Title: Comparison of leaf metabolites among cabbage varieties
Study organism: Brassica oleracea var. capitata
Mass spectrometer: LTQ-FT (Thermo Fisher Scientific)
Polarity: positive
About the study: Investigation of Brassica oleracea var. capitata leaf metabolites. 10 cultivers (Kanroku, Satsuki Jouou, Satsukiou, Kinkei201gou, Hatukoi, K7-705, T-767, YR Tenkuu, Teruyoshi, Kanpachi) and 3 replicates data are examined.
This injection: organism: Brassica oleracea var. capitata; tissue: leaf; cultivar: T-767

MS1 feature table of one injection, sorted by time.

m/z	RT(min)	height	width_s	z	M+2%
1384.395	53.58	1.3e4	29	-	-
223.655	53.58	1.0e4	20	-	-
1017.496	53.58	9.7e3	14	-	-
309.004	53.58	7.7e3	11	-	-
1124.794	53.61	1.1e4	22	-	-
308.000	53.66	4.1e4	27	-	-
727.348	53.66	2.9e4	15	-	-
824.535	53.69	1.6e4	9	-	-
1067.644	53.69	1.5e4	31	-	-
1200.763	53.69	1.1e4	19	-	-
376.051	53.69	5.9e3	25	-	-
1125.760	53.71	1.5e4	33	-	-
852.248	53.71	1.2e4	20	-	-
780.554	53.71	1.1e4	30	-	-
1124.512	53.71	8.4e3	17	-	-
817.614	53.71	7.2e3	28	-	-
1221.347	53.74	1.3e4	33	-	-
1309.379	53.74	9.6e3	17	-	-
696.348	53.74	7.4e3	23	-	-
376.022	53.76	2.1e4	24	-	-
378.018	53.76	2.1e4	25	-	-
641.270	53.76	1.5e4	42	-	-
271.188	53.76	1.2e4	28	-	-
1372.381	53.76	1.1e4	31	-	-
1148.327	53.79	1.3e4	25	-	-
496.117	53.79	1.1e4	14	-	-
1139.726	53.79	9.7e3	20	-	-
379.045	53.79	9.2e3	14	-	-
829.508	53.82	1.9e4	13	-	-
257.147	53.82	1.1e4	46	-	-
612.289	53.82	1.1e4	16	-	-
236.168	53.82	1.0e4	11	-	-
269.813	53.84	1.1e4	14	-	-
1382.399	53.84	7.0e3	13	-	-
1297.363	53.87	1.2e4	19	-	-
924.271	53.90	1.5e4	78	-	-
610.306	53.90	9.5e3	13	-	-
1220.347	53.90	9.4e3	28	-	-
237.187	53.90	7.9e3	10	-	-
1123.536	53.92	3.1e4	123	-	-
1126.621	53.92	1.0e4	70	-	-
811.903	53.92	7.7e3	11	-	-
382.029	53.95	3.1e4	24	-	-
1043.655	53.95	1.1e4	33	-	-
1123.824	53.95	8.8e3	53	-	-
1101.765	53.95	7.6e3	16	-	-
382.039	53.95	6.0e3	11	-	-
539.631	53.98	1.5e4	14	-	-
810.454	53.98	9.4e3	30	-	-
235.188	53.98	5.9e3	14	-	-
609.270	54.00	2.6e4	45	-	-
1219.779	54.00	1.8e4	22	-	-
430.371	54.00	1.7e4	8	-	-
1383.394	54.00	1.1e4	19	-	-
308.000	54.03	3.2e4	13	-	-
1139.570	54.03	1.6e4	55	-	-
470.357	54.03	1.6e4	118	-	-
541.280	54.03	9.4e3	22	-	-
727.348	54.06	2.2e4	32	-	-
271.188	54.06	1.2e4	13	-	-
223.656	54.06	1.1e4	47	-	-
309.997	54.08	3.3e4	22	-	-
810.436	54.08	1.4e4	24	-	-
1148.325	54.08	1.2e4	6	-	-
452.395	54.08	8.9e3	16	-	-
1124.798	54.11	8.4e3	11	-	-
610.306	54.11	6.5e3	26	-	-
308.000	54.13	3.5e4	13	-	-
1372.382	54.13	1.2e4	19	-	-
309.997	54.16	2.1e4	6	-	-
1200.765	54.16	1.3e4	36	-	-
811.904	54.19	9.7e3	12	-	-
729.369	54.21	1.4e4	21	-	-
812.418	54.21	1.1e4	17	-	-
235.161	54.21	7.9e3	65	-	-
726.586	54.21	5.5e3	9	-	-
1294.365	54.24	1.6e4	51	-	-
703.213	54.24	9.7e3	41	-	-
236.168	54.24	8.6e3	46	-	-
381.030	54.24	7.2e3	11	-	-
539.622	54.26	1.2e4	14	-	-
1140.574	54.26	1.1e4	53	-	-
1133.744	54.26	9.9e3	41	-	-
667.606	54.26	8.3e3	23	-	-
818.915	54.29	1.4e4	55	-	-
728.351	54.29	6.6e3	13	-	-
579.271	54.29	5.6e3	11	-	-
1072.310	54.32	9.4e3	51	-	-
430.371	54.34	1.4e4	26	-	-
1101.769	54.34	7.5e3	23	-	-
309.997	54.37	2.3e4	12	-	-
266.232	54.37	1.9e4	39	-	-
1028.516	54.37	1.1e4	15	-	-
728.333	54.37	7.1e3	12	-	-
308.000	54.40	3.8e4	12	-	-
772.506	54.40	2.4e4	27	-	-
376.021	54.40	1.3e4	25	-	-
382.036	54.40	6.0e3	17	-	-
716.567	54.43	2.9e4	20	1	-
866.599	54.43	1.8e4	20	-	-
359.750	54.43	1.1e4	18	-	-
1221.344	54.43	8.1e3	10	-	-
766.532	54.46	2.1e4	27	1	-
766.509	54.46	1.9e4	29	-	-
1185.173	54.46	1.7e4	17	-	-
1298.363	54.46	1.1e4	21	-	-
780.551	54.46	7.4e3	8	-	-
767.512	54.49	1.5e4	12	-	-
1118.650	54.49	1.3e4	47	-	-
771.464	54.49	8.7e3	15	-	-
1382.400	54.49	7.3e3	10	-	-
587.467	54.51	2.9e4	29	-	-
787.476	54.51	1.6e4	15	-	-
377.047	54.51	1.3e4	32	-	-
1125.544	54.51	9.9e3	40	-	-
308.000	54.54	3.5e4	17	-	-
1357.793	54.54	1.9e4	27	1	-
539.628	54.54	1.3e4	32	-	-
359.751	54.54	9.8e3	28	-	-
1126.617	54.54	9.7e3	47	-	-
926.585	54.57	2.9e4	17	-	-
1185.676	54.57	1.3e4	25	-	-
608.268	54.57	1.2e4	22	-	-
496.421	54.57	1.2e4	30	-	-
269.808	54.57	1.1e4	15	-	-
766.566	54.57	9.1e3	43	-	-
628.500	54.57	6.3e3	15	-	-
381.025	54.57	4.9e3	27	-	-
888.581	54.60	1.7e4	25	-	-
630.191	54.60	1.4e4	49	-	-
931.540	54.60	1.3e4	10	-	-
452.395	54.60	9.0e3	22	-	-
381.035	54.63	3.9e4	18	-	-
1126.546	54.63	8.7e3	15	-	-
1139.727	54.63	5.7e3	39	-	-
309.997	54.68	2.4e4	18	-	-
927.587	54.68	1.6e4	18	-	-
1043.655	54.71	1.3e4	34	-	-
1146.327	54.71	1.1e4	40	-	-
1384.397	54.71	1.1e4	22	-	-
1104.702	54.71	8.6e3	12	-	-
1121.730	54.71	5.4e3	12	-	-
852.248	54.74	1.1e4	34	-	-
379.047	54.74	4.9e3	23	-	-
924.271	54.77	1.3e4	18	-	-
380.028	54.79	2.4e4	12	-	-
1121.640	54.79	1.6e4	73	1	-
1275.038	54.79	1.5e4	24	-	-
999.288	54.79	1.0e4	18	-	-
215.848	54.79	9.6e3	10	-	-
1140.580	54.79	8.4e3	13	-	-
726.408	54.79	5.3e3	10	-	-
309.997	54.82	3.2e4	8	-	-
382.029	54.82	3.0e4	45	-	-
266.232	54.82	1.7e4	25	-	-
1287.172	54.82	1.2e4	22	-	-
1124.796	54.82	1.1e4	32	-	-
1373.379	54.82	7.8e3	22	-	-
667.607	54.82	7.7e3	15	-	-
469.354	54.85	2.4e4	83	-	-
1142.660	54.85	1.6e4	13	-	-
376.022	54.85	1.4e4	15	-	-
777.232	54.85	1.1e4	18	-	-
1119.656	54.85	1.0e4	59	-	-
308.000	54.88	3.3e4	10	-	-
1061.685	54.88	9.4e3	28	-	-
271.188	54.88	9.4e3	10	-	-
926.270	54.88	8.9e3	18	-	-
1148.326	54.90	1.3e4	42	-	-
497.111	54.90	1.1e4	18	-	-
1221.346	54.90	1.1e4	22	-	-
702.552	54.93	1.4e4	15	-	-
378.018	54.93	1.3e4	12	-	-
266.232	54.93	1.2e4	7	-	-
866.461	54.93	1.1e4	10	-	-
1017.496	54.93	8.6e3	7	-	-
934.648	54.96	2.5e4	13	-	-
376.021	54.96	1.5e4	18	-	-
1310.377	54.96	6.8e3	12	-	-
540.447	54.99	1.3e4	12	-	-
641.271	55.07	3.6e4	11	-	-
540.927	55.07	3.5e4	13	-	-
546.279	55.07	2.7e4	9	-	-
378.018	55.10	3.9e4	9	-	-
834.911	55.10	2.6e4	24	-	-
1081.223	55.10	2.3e4	18	-	-
540.630	55.10	2.1e4	9	-	-
843.453	55.10	1.7e4	6	-	-
1081.560	55.10	1.2e4	16	-	-
235.187	55.10	8.9e3	14	-	-
1080.889	55.13	3.3e4	13	-	-
812.922	55.13	1.4e4	20	-	-
1114.553	55.15	4.1e4	22	2	-
223.655	55.15	1.0e4	28	-	-
818.372	55.15	1.0e4	13	-	-
381.036	55.17	2.6e4	7	-	-
1123.055	55.22	8.2e3	11	-	-
818.397	55.25	1.5e4	14	-	-
810.499	55.25	5.5e3	6	-	-
267.951	55.27	2.5e4	9	-	-
